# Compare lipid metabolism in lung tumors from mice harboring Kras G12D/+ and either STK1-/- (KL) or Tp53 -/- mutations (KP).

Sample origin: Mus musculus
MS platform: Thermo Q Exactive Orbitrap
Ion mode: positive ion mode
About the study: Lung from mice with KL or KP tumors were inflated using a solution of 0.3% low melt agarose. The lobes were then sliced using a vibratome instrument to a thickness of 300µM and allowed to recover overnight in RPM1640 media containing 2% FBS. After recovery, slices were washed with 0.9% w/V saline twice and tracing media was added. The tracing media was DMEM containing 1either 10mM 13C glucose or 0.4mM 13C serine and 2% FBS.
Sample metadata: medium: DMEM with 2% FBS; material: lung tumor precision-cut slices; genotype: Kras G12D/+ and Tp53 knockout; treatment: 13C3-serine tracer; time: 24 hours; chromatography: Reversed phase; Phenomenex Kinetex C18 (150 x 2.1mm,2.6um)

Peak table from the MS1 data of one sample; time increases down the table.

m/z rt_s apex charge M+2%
1427.259 810 9.3e5 - -
874.671 810 7.4e5 - -
787.607 810 1.4e6 - -
646.599 810 9.4e5 1 -
556.535 810 7.1e5 - -
626.636 811 1.6e6 - -
608.474 811 1.6e6 - -
893.819 811 1.6e6 - -
759.609 811 9.0e5 - -
754.576 811 8.5e5 - -
954.715 811 7.2e5 - -
774.601 811 5.1e6 1 14
801.658 811 3.1e6 - -
1424.250 811 8.8e5 - -
808.614 811 8.7e5 - -
1155.048 811 7.5e5 1 -
889.805 812 5.6e6 1 -
901.727 812 5.1e6 1 24
1160.003 812 4.7e6 1 39
838.633 812 1.7e6 - -
917.860 812 1.4e6 1 -
611.561 812 1.3e6 - -
914.850 812 1.3e6 - -
651.554 812 8.3e5 - -
910.776 812 7.6e5 - -
782.608 812 4.8e6 1 15
869.849 812 4.3e6 - -
806.608 812 3.8e6 - -
527.504 812 3.5e6 1 -
607.470 812 3.4e6 - -
624.556 812 2.2e6 1 -
589.519 812 1.9e6 1 -
758.606 812 1.8e6 - -
911.840 812 1.5e6 - -
934.814 812 1.3e6 - -
600.520 812 1.1e6 - -
1138.820 812 1.1e6 1 54
958.872 812 1.1e6 - -
792.567 812 1.1e6 - -
550.492 812 8.9e5 - -
1002.840 812 8.3e5 - -
1428.264 812 7.5e5 1 -
858.679 812 7.5e5 - -
796.584 812 7.3e5 - -
600.557 812 7.0e5 - -
891.812 813 7.0e6 1 -
800.654 813 6.4e6 - -
858.813 813 4.8e6 - -
509.493 813 4.8e6 1 -
818.685 813 2.4e6 - -
544.531 813 1.6e6 - -
910.836 813 1.3e6 - -
624.629 813 1.3e6 - -
545.534 813 9.8e5 - -
981.850 813 7.7e5 - -
797.653 813 7.5e5 - -
1425.254 813 7.2e5 - -
926.761 813 6.7e5 - -
836.698 813 7.0e6 1 25
713.591 813 1.0e6 - -
808.667 813 6.7e5 - -
625.633 814 9.2e5 - -
725.397 814 3.2e6 1 -
872.859 814 2.4e6 - -
909.833 814 1.4e6 - -
819.691 814 1.3e6 - -
905.759 814 1.3e6 - -
837.549 814 9.4e5 - -
894.822 814 7.4e5 - -
857.809 815 6.2e6 - -
859.755 815 4.3e6 1 -
873.863 815 4.0e6 1 88
877.877 815 3.8e6 - -
933.811 815 3.2e6 - -
870.854 815 2.7e6 - -
880.887 815 1.7e6 - -
871.715 815 1.7e6 - -
915.851 815 1.7e6 1 -
960.879 815 1.6e6 - -
802.661 815 1.1e6 - -
857.748 815 1.1e6 - -
847.627 815 8.4e5 - -
974.751 815 7.7e6 1 31
868.847 815 4.2e6 - -
668.656 815 2.4e6 1 -
913.843 815 2.4e6 - -
712.588 815 1.8e6 - -
1050.774 815 1.4e6 1 -
642.579 816 1.5e6 - -
956.741 816 1.1e6 1 -
1686.551 816 9.0e5 - -
882.894 816 8.8e5 - -
646.549 816 8.7e5 - -
852.691 816 8.2e5 - -
996.733 816 8.0e5 - -
908.769 816 3.0e6 1 -
856.745 816 2.9e6 - -
579.583 816 1.1e6 - -
784.585 816 8.3e5 - -
885.904 816 7.8e5 - -
867.843 817 7.7e6 - -
1688.556 817 6.6e5 - -
862.826 817 7.2e6 - -
833.712 817 5.2e6 1 18
800.617 817 5.0e6 1 14
932.807 817 5.0e6 - -
650.645 817 1.7e6 1 -
877.663 817 9.3e5 - -
652.652 817 9.3e5 - -
859.816 818 7.5e6 1 -
855.742 818 4.5e6 - -
861.682 818 3.3e6 1 25
879.883 818 2.7e6 - -
874.725 818 2.6e6 - -
876.873 818 2.5e6 - -
878.881 818 2.4e6 - -
881.891 818 2.0e6 - -
794.644 818 1.8e6 1 -
568.530 818 1.7e6 - -
848.616 818 1.6e6 1 -
834.680 818 1.1e6 - -
788.544 818 1.1e6 - -
762.529 818 7.4e5 - -
931.772 818 6.7e5 - -
874.653 818 4.6e6 - -
906.822 818 4.6e6 1 21
647.501 818 4.1e6 1 -
871.857 818 3.7e6 - -
820.664 818 1.6e6 - -
961.882 818 1.2e6 - -
883.896 818 1.1e6 - -
1689.559 818 8.0e5 1 -
895.818 818 7.1e5 - -
650.572 818 7.1e5 - -
780.672 819 3.7e6 1 34
856.724 819 1.4e6 1 -
872.719 819 1.1e6 - -
885.730 819 1.0e6 - -
981.850 819 8.6e5 - -
636.629 819 7.4e5 - -
595.530 819 6.9e6 1 -
633.486 819 8.5e5 - -
598.605 820 4.3e6 1 -
832.242 820 3.4e6 1 59
756.552 820 1.0e6 - -
821.666 820 8.8e5 - -
618.619 820 8.7e5 - -
759.637 820 7.2e5 - -
705.662 821 2.6e6 1 -
684.569 821 1.9e6 1 -
611.596 821 1.6e6 - -
1504.360 821 1.3e6 1 48
1026.774 821 7.6e5 1 -
1314.202 821 2.5e6 1 48
1292.221 821 2.4e6 1 72
610.593 821 2.3e6 - -
875.728 821 1.5e6 - -
615.566 821 1.3e6 - -
1501.349 821 1.0e6 1 71
1263.119 821 1.0e6 1 -
1687.553 821 9.2e5 - -
764.523 821 7.5e5 - -
645.545 822 2.8e6 - -
844.670 822 2.6e6 - -
890.664 822 2.5e6 1 -
1076.790 822 1.6e6 1 -
518.369 822 7.7e5 - -
887.910 822 7.6e5 - -
826.669 822 2.4e6 1 -
874.632 822 1.7e6 1 -
859.728 822 1.0e6 1 -
605.551 822 7.0e5 - -
824.697 823 1.2e6 - -
826.623 823 1.4e6 - -
640.624 824 2.7e6 1 -
1002.775 824 2.3e6 1 -
669.545 824 4.3e6 1 -
621.555 824 8.4e5 - -
824.617 825 7.3e6 1 -
535.509 825 4.4e6 1 -
570.546 825 3.4e6 1 -
875.656 825 3.0e6 - -
691.527 825 2.7e6 1 -
651.535 825 2.5e6 1 -
879.763 825 1.1e6 - -
864.646 825 1.1e6 - -
721.594 825 8.9e5 - -
825.701 825 7.3e5 - -
1616.376 825 7.1e5 1 69
819.714 826 6.7e6 1 -
823.667 826 6.0e6 1 16
553.519 826 3.4e6 1 -
839.554 826 8.8e5 - -
625.624 826 8.1e5 - -
639.475 826 7.3e5 - -
509.472 826 7.0e5 - -
996.802 827 6.6e6 1 30
916.679 827 3.9e6 1 19
609.524 827 3.4e6 1 -
608.598 827 2.9e6 1 -
668.561 827 2.7e6 1 -
914.724 827 1.5e6 - -
878.759 827 1.5e6 - -
654.597 827 1.0e6 - -
745.708 827 6.9e5 - -
583.509 827 6.5e5 - -
622.614 827 5.0e6 1 -
590.587 827 2.9e6 1 -
974.818 827 2.6e6 - -
864.708 827 2.3e6 1 -
624.620 827 2.1e6 - -
665.491 827 1.5e6 1 -
962.758 827 1.4e6 1 -
772.666 827 1.2e6 1 -
906.761 827 7.0e5 - -
702.544 827 6.5e5 - -
740.523 828 1.6e6 1 -
784.585 828 6.7e5 - -
866.664 828 7.4e6 1 -
660.559 828 2.3e6 1 -
859.795 828 2.3e6 - -
955.834 828 1.6e6 - -
849.683 828 1.1e6 - -
1052.790 828 9.0e5 1 -
949.796 829 3.4e6 - -
778.692 829 1.4e6 1 -
876.684 829 1.2e6 1 -
953.748 829 1.0e6 - -
876.660 829 1.0e6 - -
837.548 829 8.2e5 - -
688.621 829 7.6e5 - -
531.463 829 7.5e5 - -
1028.790 829 2.4e6 - -
732.590 829 2.3e6 1 -
838.713 829 1.7e6 1 -
915.727 829 9.2e5 - -
828.638 829 8.5e5 - -
738.604 830 1.1e6 1 -
808.622 830 3.2e6 1 -
976.767 830 1.7e6 1 -
600.507 830 6.8e5 - -
716.523 830 6.6e5 - -
826.633 831 4.2e6 1 -
858.791 831 3.6e6 - -
894.684 831 2.0e6 - -
975.821 831 1.6e6 - -
1029.793 831 1.5e6 - -
967.716 831 1.1e6 - -
804.649 831 1.0e6 - -
978.774 832 1.9e6 1 -
860.798 832 8.2e5 - -
958.784 832 7.0e5 - -
654.618 832 4.8e6 1 -
672.629 833 6.4e6 1 -
954.831 833 3.6e6 - -
712.588 833 1.5e6 - -
634.541 833 8.1e5 - -
945.873 833 6.6e5 - -
772.274 833 3.4e6 1 48
683.501 833 9.7e5 - -
968.719 833 8.8e5 - -
931.831 834 4.3e6 - -
951.741 834 3.6e6 1 -
694.611 834 8.9e5 1 -
942.831 834 7.5e5 - -
676.550 834 7.3e5 - -
804.781 834 6.8e5 - -
953.827 834 6.6e6 - -
670.577 834 3.6e6 1 -
937.845 834 3.2e6 1 100
933.833 834 2.1e6 - -
888.837 834 1.3e6 - -
713.591 834 8.6e5 - -
674.636 834 7.1e5 - -
929.758 835 4.9e6 - -
585.524 835 3.6e6 1 11
935.839 835 2.8e6 1 -
600.557 835 2.5e6 1 -
774.638 835 1.8e6 1 -
949.745 835 1.2e6 1 -
939.822 835 1.1e6 1 -
896.637 835 8.7e5 - -
740.641 835 7.1e5 - -
565.519 835 6.2e6 1 -
941.859 835 2.8e6 1 45
932.832 835 2.1e6 - -
742.683 835 1.7e6 - -
653.552 835 1.6e6 - -
945.732 835 1.5e6 - -
955.774 835 1.2e6 1 -
814.550 835 6.6e5 - -
758.606 836 4.9e6 1 16
621.546 836 3.3e6 1 -
978.840 836 1.9e6 - -
932.767 836 7.0e6 1 26
930.761 836 3.4e6 1 -
806.760 836 2.2e6 1 -
800.699 836 2.0e6 - -
882.791 836 1.7e6 - -
830.664 836 1.2e6 - -
659.502 836 9.3e5 1 -
834.755 837 6.7e6 1 -
934.835 837 2.1e6 - -
948.742 837 2.0e6 - -
844.726 837 2.0e6 - -
893.701 837 1.7e6 - -
641.582 837 1.3e6 - -
914.793 837 9.7e5 - -
946.738 837 9.2e5 - -
902.782 837 8.9e5 - -
810.638 837 8.8e5 - -
942.695 837 2.5e6 1 -
762.528 837 7.6e5 - -
652.551 838 1.7e6 - -
523.472 838 1.2e6 - -
815.555 838 9.1e5 - -
541.520 838 6.9e5 - -
561.525 838 7.0e6 1 -
671.615 838 1.7e6 1 -
523.509 838 1.1e6 - -
970.786 839 2.9e6 1 -
938.818 839 1.8e6 - -
845.729 839 7.0e5 - -
831.667 839 7.0e5 - -
979.844 839 4.2e6 1 36
776.654 839 4.2e6 1 -
670.611 839 2.4e6 - -
800.654 839 1.8e6 1 -
941.828 839 1.3e6 - -
836.761 839 1.3e6 - -
631.622 839 1.0e6 - -
883.793 839 9.6e5 - -
693.543 839 8.7e5 - -
656.595 839 7.3e5 - -
977.837 840 4.6e6 - -
714.604 840 1.9e6 1 -
692.656 840 1.7e6 1 -
852.684 840 1.4e6 1 -
853.717 840 9.0e5 - -
782.761 840 7.4e5 - -
684.650 840 2.0e6 1 -
876.646 840 1.4e6 1 -
760.623 840 9.8e5 - -
672.565 840 9.1e5 - -
891.727 841 1.8e6 1 -
1624.390 842 1.9e6 1 -
1646.371 842 1.7e6 1 90
671.562 842 1.7e6 - -
850.654 842 1.7e6 1 42
614.624 842 9.6e5 1 -
778.659 842 6.7e5 - -
656.562 842 6.7e5 - -
650.646 843 5.9e6 - -
651.649 843 4.2e6 1 19
890.724 843 2.5e6 - -
651.533 843 2.3e6 1 -
660.629 843 2.1e6 1 -
611.540 843 1.3e6 - -
615.580 843 1.1e6 - -
832.622 843 7.2e5 - -
669.544 843 7.1e5 - -
773.654 843 7.1e6 - -
918.695 843 6.9e6 1 17
716.634 843 3.6e6 1 -
642.619 843 1.4e6 1 -
978.775 843 1.4e6 - -
666.594 843 8.4e5 - -
630.598 843 7.3e5 - -
784.623 844 1.3e6 - -
614.577 844 1.2e6 - -
1649.379 844 1.0e6 1 79
636.559 844 1.6e6 1 -
610.614 844 1.1e6 1 29
774.657 845 3.8e6 1 -
802.670 845 3.3e6 1 12
626.572 845 1.7e6 1 -
595.560 845 8.0e5 - -
658.650 845 7.3e5 - -
676.660 845 6.9e5 - -
820.700 845 2.8e6 1 30
591.535 845 1.1e6 - -
592.538 845 9.0e5 - -
894.695 846 4.7e6 1 -
1629.392 846 7.2e5 - -
860.695 846 7.1e5 - -
785.626 846 6.9e5 - -
853.656 846 3.5e6 - -
829.716 846 1.4e6 1 48
622.578 846 1.1e6 1 -
840.690 847 2.0e6 - -
1652.376 847 1.1e6 1 63
838.632 847 8.4e5 1 -
855.663 847 7.8e5 - -
896.701 848 8.5e5 - -
654.640 848 8.0e5 - -
1243.025 848 6.7e5 - -
854.658 849 2.1e6 - -
835.175 849 9.4e5 - -
1656.410 850 2.5e6 1 66
1245.530 850 7.1e5 2 -
